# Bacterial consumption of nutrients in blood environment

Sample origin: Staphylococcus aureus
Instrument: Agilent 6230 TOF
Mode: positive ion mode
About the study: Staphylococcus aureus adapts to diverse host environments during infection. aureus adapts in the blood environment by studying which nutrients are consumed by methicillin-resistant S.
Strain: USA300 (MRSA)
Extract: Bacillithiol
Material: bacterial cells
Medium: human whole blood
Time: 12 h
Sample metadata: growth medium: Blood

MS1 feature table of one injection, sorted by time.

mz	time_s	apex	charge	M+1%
339.208	198	8.7e3	-	-
193.154	199	8.4e3	-	-
365.110	200	4.5e4	-	-
365.162	200	2.1e4	-	-
711.095	200	1.8e4	-	-
380.258	200	1.6e4	-	-
251.075	200	1.1e4	-	-
587.163	200	9.0e3	-	-
341.111	200	7.9e3	-	-
489.082	201	2.4e4	-	-
255.154	201	9.2e3	-	-
286.074	202	2.3e4	-	-
575.417	202	1.2e4	-	-
267.030	202	8.2e3	-	-
207.114	203	4.2e4	-	-
767.157	203	4.0e4	-	-
244.195	203	1.3e4	-	-
511.064	203	1.1e4	-	-
738.547	203	7.9e3	-	-
771.152	204	1.2e4	-	-
459.325	204	9.8e3	-	-
230.185	204	9.2e3	-	-
882.281	204	7.7e3	1	79
525.275	205	8.2e3	-	-
305.157	206	2.0e4	-	-
297.291	206	1.2e4	-	-
518.353	206	1.0e4	-	-
415.298	206	9.5e3	-	-
295.207	206	9.3e3	-	-
549.034	206	8.4e3	-	-
426.215	207	3.0e4	1	28
538.358	207	2.2e4	-	-
540.325	207	1.4e4	-	-
273.168	207	1.2e4	-	-
833.395	207	1.2e4	-	-
744.342	207	9.6e3	-	-
259.109	208	3.9e4	-	-
267.028	208	8.2e3	-	-
305.166	209	2.0e4	-	-
140.075	209	1.3e4	-	-
361.149	209	8.8e3	-	-
736.544	210	4.1e4	1	54
440.243	210	2.9e4	1	31
533.400	210	2.2e4	-	-
813.547	210	1.2e4	-	-
251.078	210	1.0e4	-	-
174.141	210	8.1e3	-	-
517.369	212	1.1e4	-	-
397.228	212	9.7e3	-	-
181.110	212	9.3e3	-	-
245.092	213	4.0e4	-	-
374.256	213	1.3e4	-	-
539.360	213	9.0e3	-	-
280.165	213	8.9e3	-	-
318.192	214	3.7e4	-	-
149.118	214	1.0e4	-	-
673.321	214	9.3e3	-	-
370.342	214	8.9e3	-	-
349.179	215	1.6e4	-	-
395.360	215	1.1e4	-	-
408.351	215	1.1e4	-	-
319.230	215	1.1e4	-	-
283.046	215	1.0e4	-	-
556.281	215	9.3e3	-	-
202.098	215	8.1e3	-	-
881.357	216	1.4e4	-	-
457.437	216	1.3e4	-	-
638.658	216	1.0e4	-	-
235.150	216	9.4e3	-	-
610.627	217	2.6e4	1	47
629.298	217	1.1e4	-	-
244.196	217	9.8e3	-	-
394.357	218	4.4e4	-	-
258.113	218	1.2e4	-	-
342.329	218	9.7e3	-	-
487.364	219	2.6e4	1	37
222.108	219	1.1e4	-	-
789.368	219	9.7e3	-	-
472.343	220	1.2e4	-	-
437.243	220	9.1e3	-	-
457.352	221	1.6e4	-	-
501.377	221	9.9e3	-	-
408.150	221	9.5e3	-	-
422.232	222	2.8e4	-	-
380.341	222	1.5e4	-	-
453.216	222	1.2e4	-	-
468.393	222	1.2e4	-	-
432.288	222	1.1e4	-	-
429.326	223	2.3e4	-	-
713.095	223	1.5e4	-	-
273.172	223	1.4e4	-	-
434.315	223	9.8e3	-	-
142.106	223	9.4e3	-	-
140.022	223	8.3e3	-	-
206.138	223	8.2e3	-	-
386.167	223	7.9e3	-	-
593.093	224	3.7e4	-	-
666.689	224	1.0e4	-	-
458.373	224	8.1e3	-	-
401.130	224	7.9e3	-	-
206.100	226	1.3e4	-	-
319.236	226	1.0e4	-	-
423.232	226	9.2e3	-	-
293.177	226	9.1e3	-	-
223.151	227	1.8e4	-	-
444.343	227	1.5e4	-	-
594.096	227	8.4e3	-	-
448.259	228	1.8e4	-	-
837.346	228	1.4e4	-	-
481.272	228	8.2e3	-	-
788.655	229	1.2e4	-	-
150.062	229	1.1e4	-	-
473.348	230	1.5e4	-	-
195.124	230	1.3e4	-	-
385.296	231	1.8e4	-	-
165.115	231	1.2e4	-	-
408.346	231	1.1e4	-	-
263.156	231	9.3e3	-	-
546.403	231	7.9e3	-	-
96.044	232	4.1e4	-	-
615.078	232	2.5e4	-	-
787.669	232	2.0e4	-	-
631.066	232	1.5e4	-	-
658.512	232	1.1e4	-	-
506.969	232	9.5e3	-	-
154.087	232	8.8e3	-	-
653.041	232	7.9e3	-	-
387.008	233	2.6e4	-	-
374.255	233	2.1e4	-	-
449.197	233	1.8e4	-	-
570.460	233	1.8e4	-	-
372.305	233	1.1e4	-	-
496.420	233	9.1e3	-	-
356.293	233	9.0e3	-	-
283.056	234	3.2e4	-	-
308.108	234	1.9e4	-	-
449.192	234	1.8e4	-	-
439.386	234	8.8e3	-	-
154.122	234	8.5e3	-	-
449.349	235	1.1e4	-	-
637.056	235	9.7e3	-	-
430.322	235	8.6e3	-	-
427.365	236	3.0e4	-	-
125.082	236	1.0e4	-	-
280.144	236	9.3e3	-	-
838.350	236	7.7e3	-	-
697.104	237	4.7e4	-	-
250.098	237	4.1e4	-	-
137.053	237	1.4e4	-	-
218.153	237	1.0e4	-	-
229.144	237	9.4e3	-	-
448.346	238	3.2e4	-	-
350.330	238	2.6e4	-	-
344.239	238	1.1e4	-	-
415.300	238	8.9e3	-	-
794.323	238	8.5e3	-	-
614.488	239	1.4e4	-	-
413.311	239	1.3e4	-	-
585.273	239	1.2e4	-	-
825.569	239	1.1e4	1	59
619.440	239	9.3e3	-	-
474.352	239	8.1e3	-	-
99.091	240	1.8e4	-	-
413.315	240	1.5e4	-	-
770.157	240	1.5e4	-	-
125.076	240	1.1e4	-	-
212.152	240	8.7e3	-	-
401.346	241	1.9e4	-	-
754.181	241	1.7e4	1	29
349.182	241	1.7e4	-	-
441.247	241	9.3e3	-	-
578.391	241	9.1e3	-	-
140.026	241	9.0e3	-	-
250.180	241	8.4e3	-	-
422.227	242	2.7e4	-	-
588.247	242	2.4e4	1	35
789.278	242	1.7e4	1	33
485.268	242	1.6e4	-	-
137.050	242	1.3e4	-	-
222.113	242	1.2e4	-	-
164.040	242	1.1e4	-	-
789.367	242	1.1e4	-	-
712.393	242	9.3e3	-	-
385.160	243	3.1e4	1	23
732.200	243	1.4e4	-	-
165.111	243	1.1e4	-	-
216.188	243	8.1e3	-	-
351.066	243	8.1e3	-	-
698.107	244	1.3e4	-	-
149.123	244	8.1e3	-	-
183.092	244	7.8e3	-	-
57.020	245	3.5e4	-	-
235.146	245	1.1e4	-	-
452.388	246	1.1e4	-	-
512.419	246	1.0e4	-	-
483.407	246	9.4e3	-	-
168.123	247	1.9e4	-	-
241.225	247	1.5e4	-	-
295.290	247	1.4e4	-	-
481.274	247	9.3e3	-	-
